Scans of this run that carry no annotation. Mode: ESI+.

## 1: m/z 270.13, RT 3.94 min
strong (>30%): 176.1432 212.0834 252.1145
medium (5-30%): 184.0521 194.0730

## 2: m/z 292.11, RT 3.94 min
strong (>30%): 292.1068
medium (5-30%): 113.0960 125.0959 269.1058 274.1468 274.2162
weak (<5%): 174.1773 176.1072 182.8345 244.0632 246.1492

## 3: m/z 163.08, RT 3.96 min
strong (>30%): 139.9821
medium (5-30%): 105.0338 116.9663

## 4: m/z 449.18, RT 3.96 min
strong (>30%): 449.1773
medium (5-30%): 333.0940
weak (<5%): 101.0603 107.0862 124.0041 127.0761 139.1122 191.1042 193.1202 229.0688 233.0770 235.0918 249.1089 251.1259 307.1501 327.1404 333.1630 431.2407

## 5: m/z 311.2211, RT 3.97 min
strong (>30%): 109.1014 125.0962 139.1117 151.1116 163.1115 275.2003 293.2105
medium (5-30%): 107.0858 119.0857 121.1013 133.1012 137.0961 149.0960 155.1064 159.1167 165.1272 177.1273 189.1117 195.1377 223.1324 257.1900 311.2190

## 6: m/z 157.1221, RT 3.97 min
strong (>30%): 121.1013 139.1116 157.1222
medium (5-30%): 101.0600 111.0805 111.1171 115.9644 129.0700 139.0756
weak (<5%): 142.0775

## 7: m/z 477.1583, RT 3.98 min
strong (>30%): 269.0496 295.0651 325.0754 359.1327 377.1442 383.1638
medium (5-30%): 125.0961 189.1114 227.1265 233.0754 245.1386 251.0390 277.0558 287.1062 289.1018 293.0858 307.0653 307.1128 323.1123 341.1231
weak (<5%): 107.0861 403.1220

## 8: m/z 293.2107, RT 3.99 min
strong (>30%): 151.1116 293.2104
medium (5-30%): 105.0703 107.0859 109.1015 119.0857 121.1012 123.0805 125.0962 127.1120 131.0856 133.1013 145.1011 149.0960 153.0906 159.1166 163.1115 165.1273 177.1270 187.1115 223.1327 275.1999

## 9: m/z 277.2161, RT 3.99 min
strong (>30%): 107.0858 121.1012 133.1008 135.1168 149.1324 277.2159
medium (5-30%): 105.0701 109.1016 119.0858 125.0961 145.1012 147.1165 161.0962 161.1325 163.1481 171.1167 175.1479 185.1327 207.1380 217.1946 236.0983 259.2049

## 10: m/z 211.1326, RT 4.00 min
strong (>30%): 119.0856 147.1167 157.1011 175.1116 193.1222 211.1325
medium (5-30%): 105.0337 105.0702 107.0496 107.0859 109.0650 111.0443 111.0807 121.1012 129.0698 131.0854 133.1011 147.0801 149.0597 149.0957 165.1270 175.1473

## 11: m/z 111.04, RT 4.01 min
strong (>30%): 101.1167

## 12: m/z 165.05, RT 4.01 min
strong (>30%): 121.0285 141.9783
medium (5-30%): 116.9663 118.9630
weak (<5%): 139.9823

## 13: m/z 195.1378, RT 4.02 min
strong (>30%): 107.0858 109.1014 111.0808 121.1012 131.0856 133.1012 135.1167 149.1324 159.1165 177.0545 177.1271 177.1638 195.1369
medium (5-30%): 111.0446 117.0703 119.0860 121.0649 135.0806 139.0391 163.0754 167.0702 177.0902

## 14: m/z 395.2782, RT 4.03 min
strong (>30%): 107.0860 109.1012 123.0805 125.0962 127.1119 133.1010 135.0807 147.1171 149.0960 151.1117 155.1066 165.1271 173.1322 189.1276 191.1426 193.1584 209.1535 221.1535
medium (5-30%): 109.0650 141.0908 163.1116 359.2583

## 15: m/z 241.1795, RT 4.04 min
strong (>30%): 107.0858 125.0962
medium (5-30%): 121.1015 143.1068 194.9436 217.9584 223.1689
weak (<5%): 181.1593

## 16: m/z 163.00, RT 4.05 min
strong (>30%): 105.0338 139.9820
medium (5-30%): 116.9663

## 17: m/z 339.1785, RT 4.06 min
strong (>30%): 339.1772
medium (5-30%): 105.0338 107.0857 109.1014 119.0858 123.0805 133.1008 135.0800 136.9670 136.9995 137.0959 149.0600 151.0751 153.0906 163.0742 163.1112 167.1065 179.1048 195.1003 257.1896 303.1937 321.2028

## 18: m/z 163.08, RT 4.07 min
strong (>30%): 139.9821
medium (5-30%): 105.0338 116.9664

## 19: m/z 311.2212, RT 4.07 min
strong (>30%): 109.1014 139.1117 151.1117 275.2001 293.2105
medium (5-30%): 107.0858 119.0858 121.1013 125.0963 133.1013 137.0961 149.0961 155.1065 159.1166 161.0960 163.1115 177.1273 179.1064 195.1378 247.2047 257.1895 311.2202

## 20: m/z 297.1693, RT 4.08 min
strong (>30%): 105.0338 163.0752
medium (5-30%): 107.0860 109.0650 109.1013 121.1014 153.0910
weak (<5%): 123.0798 125.0958 135.1168 137.0962 261.1851 279.2319

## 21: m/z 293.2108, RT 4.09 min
strong (>30%): 149.0959 151.1115 153.0907 163.1115 275.1998 293.2117
medium (5-30%): 107.0857 109.1015 119.0856 121.1013 123.0804 125.0961 133.1011 135.1166 137.0959 145.1009 147.1165 159.1163 165.1275 177.1270 223.1328 257.1901

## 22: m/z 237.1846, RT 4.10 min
strong (>30%): 127.1119 133.1009 151.1115
medium (5-30%): 105.0701 107.0856 109.0651 109.1014 119.0856 121.1012 123.1170 125.0962 139.1119 143.1064 145.1011 147.1167 149.0233 155.1069 159.1171 191.1432 201.1636 219.1744 237.1837

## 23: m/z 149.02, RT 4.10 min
strong (>30%): 105.0338 149.0233
medium (5-30%): 121.0286

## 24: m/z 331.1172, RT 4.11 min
strong (>30%): 121.0285 149.0596 165.0545
medium (5-30%): 105.0337

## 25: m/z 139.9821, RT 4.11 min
strong (>30%): 116.9663 139.9821

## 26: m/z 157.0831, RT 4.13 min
strong (>30%): 157.0837
medium (5-30%): 111.0808 111.1168 115.9645 121.1013 129.0697 139.0753 139.1116

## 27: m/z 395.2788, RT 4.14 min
strong (>30%): 107.0860 125.0961 127.1121 155.1063 354.1027
medium (5-30%): 109.1015 119.0859 121.1015 123.0807 133.1013 135.0803 147.1166 151.1115 163.1116 165.1272 171.1170 173.1328 189.1274 191.1429 193.1588 209.1531 221.1531

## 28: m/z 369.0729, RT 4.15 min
strong (>30%): 233.0782
medium (5-30%): 125.0962 211.0941 341.0979
weak (<5%): 107.0855 109.1014 121.1015 147.1175 149.0967 151.1113 163.1109 195.0980 292.2002 333.2080

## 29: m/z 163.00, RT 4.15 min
strong (>30%): 139.9821
medium (5-30%): 105.0338 116.9663

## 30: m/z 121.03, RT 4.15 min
strong (>30%): 121.0286
medium (5-30%): 111.0443
weak (<5%): 105.0702 115.9703 119.0851

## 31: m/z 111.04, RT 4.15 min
strong (>30%): 111.0442 111.0807

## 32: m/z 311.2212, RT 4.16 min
strong (>30%): 107.0858 109.1014 149.0960 275.2000 293.2104
medium (5-30%): 105.0700 119.0857 121.1012 125.0964 133.1013 139.1117 145.1010 147.1165 151.1116 155.1065 159.1165 163.1115 177.1276 229.1952 247.2058 257.1893 311.2181

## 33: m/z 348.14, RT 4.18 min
strong (>30%): 149.0597 165.0546
medium (5-30%): 105.0339 121.0285
weak (<5%): 173.1173

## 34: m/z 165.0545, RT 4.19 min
strong (>30%): 121.0285 165.0546
medium (5-30%): 141.9783
weak (<5%): 111.0442 116.9664 118.9631 139.9818

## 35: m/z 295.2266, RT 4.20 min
strong (>30%): 107.0859 109.1015 119.0856 121.1013 125.0962 127.1116 133.1011 135.1169 147.1169 149.1321 151.1116 209.1172 277.2158
medium (5-30%): 105.0701 111.0808 123.0807 125.0597 137.0959 161.1326 163.1116 165.1271 295.2262

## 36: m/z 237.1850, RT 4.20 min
strong (>30%): 107.0857 109.0652 109.1016 121.1014 127.1117 133.1011 145.1012 151.1117
medium (5-30%): 111.0803 119.0859 123.1170 125.0963 135.1171 139.1123 147.1163 155.1062 179.1066 191.1794 193.0988 201.1633 219.1739 237.1850

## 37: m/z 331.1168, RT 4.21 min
strong (>30%): 149.0596 165.0545
medium (5-30%): 105.0338 121.0285

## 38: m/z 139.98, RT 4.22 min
strong (>30%): 116.9663 139.9820

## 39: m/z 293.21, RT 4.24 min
strong (>30%): 107.0859 149.0959 151.1116 163.1118 257.1896 275.2002 293.2105
medium (5-30%): 105.0701 109.0650 121.1013 123.0807 125.0960 131.0856 133.1013 135.0805 135.1171 137.0594 147.1169 159.1168 177.1270 229.1946 247.2058

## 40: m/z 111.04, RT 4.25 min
strong (>30%): 106.0986

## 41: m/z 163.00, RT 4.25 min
strong (>30%): 139.9821
medium (5-30%): 105.0338 116.9663

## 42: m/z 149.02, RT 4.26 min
strong (>30%): 105.0338 149.0233
medium (5-30%): 121.0287
weak (<5%): 131.0493

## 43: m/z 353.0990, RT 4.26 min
strong (>30%): 353.0991
weak (<5%): 107.0859 107.1227 243.1832 317.2126

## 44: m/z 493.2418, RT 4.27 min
strong (>30%): 249.1094 493.2380
medium (5-30%): 305.1354
weak (<5%): 267.1196

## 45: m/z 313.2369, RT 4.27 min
strong (>30%): 105.0339 107.0858 109.1016 121.1013 125.0962 135.1168 149.0595 189.1122 277.2155
medium (5-30%): 111.0809 113.0962 119.0855 123.1169 133.1014 135.0805 137.0965 139.1117 147.1167 149.1322 151.1116 181.1223 259.2051

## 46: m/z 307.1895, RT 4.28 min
strong (>30%): 163.0753 191.1063 205.1221 289.1797 307.1875
medium (5-30%): 107.0856 109.1014 123.0806 125.0962 135.0804 149.0596 149.0956 153.0907 163.1113 165.0908 171.1015 177.0908 179.1064 207.1008 243.1736 261.1849 271.1686

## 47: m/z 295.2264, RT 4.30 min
strong (>30%): 105.0702 107.0857 109.1014 111.0806 119.0856 121.1013 123.0804 125.0963 133.1014 135.1165 137.0962 147.1169 149.1324 151.1116 161.1323 177.1636 259.2054 277.2157 295.2258
medium (5-30%): 123.1166 139.1113 145.1009

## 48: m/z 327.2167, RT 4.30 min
strong (>30%): 107.0858 109.1013 111.0805 119.0855 133.1010 137.0960 165.0905 168.9610 193.1224 225.0233 245.1895 263.2000 273.1854 291.1953
medium (5-30%): 123.0805 125.0959 139.1117 141.0908 147.1166 151.0752 175.1119 179.1071

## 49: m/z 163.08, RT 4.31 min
strong (>30%): 139.9821
medium (5-30%): 105.0338 116.9664

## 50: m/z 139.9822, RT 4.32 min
strong (>30%): 116.9663 139.9821

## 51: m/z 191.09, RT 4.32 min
strong (>30%): 139.9820 167.9769
medium (5-30%): 105.9633 116.9663 145.1010 154.9692
weak (<5%): 133.1014 173.0958 173.1326

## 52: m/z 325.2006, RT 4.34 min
strong (>30%): 107.0858 109.1016 123.0805 137.0963 191.1065 209.1171 261.1842 289.1803 307.1901 325.1974
medium (5-30%): 111.0807 119.0855 121.1012 125.0963 145.1014 149.0960 151.1114 153.0911 163.1116 165.0911 185.0267 207.1016

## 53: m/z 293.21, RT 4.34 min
strong (>30%): 107.0858 119.0857 125.0959 137.0960 149.0959 151.1116 163.1116 275.2003 293.2106
medium (5-30%): 105.0702 109.1016 121.1015 123.0804 131.0859 133.1012 135.0804 145.1009 147.1165 159.1165 177.1279 223.1328 257.1891

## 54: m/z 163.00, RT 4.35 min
strong (>30%): 105.0338 139.9820
medium (5-30%): 116.9663

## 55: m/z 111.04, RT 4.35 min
strong (>30%): 104.1238 106.1214

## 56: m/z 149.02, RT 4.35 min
strong (>30%): 105.0338 149.0232
medium (5-30%): 121.0286 131.0493
weak (<5%): 107.0858 121.1012

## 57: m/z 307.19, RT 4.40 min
strong (>30%): 307.1878
medium (5-30%): 105.0699 107.0858 109.1014 125.0964 133.1011 135.0802 177.0904 177.1272 191.1069 243.1743 245.0690 261.1852 271.1690 289.1792
weak (<5%): 119.0859 123.0803 145.1011 149.0959 153.0910 163.1115 173.0961

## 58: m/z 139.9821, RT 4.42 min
strong (>30%): 116.9663 139.9821

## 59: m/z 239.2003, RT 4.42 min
strong (>30%): 109.1015 203.1792 211.2055
medium (5-30%): 105.0339 105.0701 107.0859 111.1169 119.0857 121.1013 123.0806 123.1167 133.1012 137.0958 137.1321 147.1168 161.1322 163.0753 177.1036 193.1951 211.1709 221.1534 221.1901

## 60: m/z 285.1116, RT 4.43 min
strong (>30%): 149.0596 163.0752
medium (5-30%): 105.0338 249.1850 267.1951
weak (<5%): 107.0858 109.1013 137.0960 151.1112

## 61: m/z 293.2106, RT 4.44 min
strong (>30%): 105.0701 107.0494 107.0859 119.0857 147.1166 149.0959 151.1117 163.1116 275.2003 293.2106
medium (5-30%): 109.1015 121.1015 125.0960 131.0858 133.1012 137.0962 145.1010 159.1167 173.1325 177.1274 191.1427 257.1899

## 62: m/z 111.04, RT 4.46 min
strong (>30%): 111.0446 111.0808
medium (5-30%): 111.0921

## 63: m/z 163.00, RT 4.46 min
strong (>30%): 105.0338 139.9821
medium (5-30%): 116.9663

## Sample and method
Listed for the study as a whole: Homo sapiens, Felis catus
Mass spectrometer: qExactive
Extract: 70% methanol swab extract
Method: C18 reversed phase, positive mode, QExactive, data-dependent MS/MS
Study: Fermentation Festival Samples GNPS
Tags: Fermentation
Accession: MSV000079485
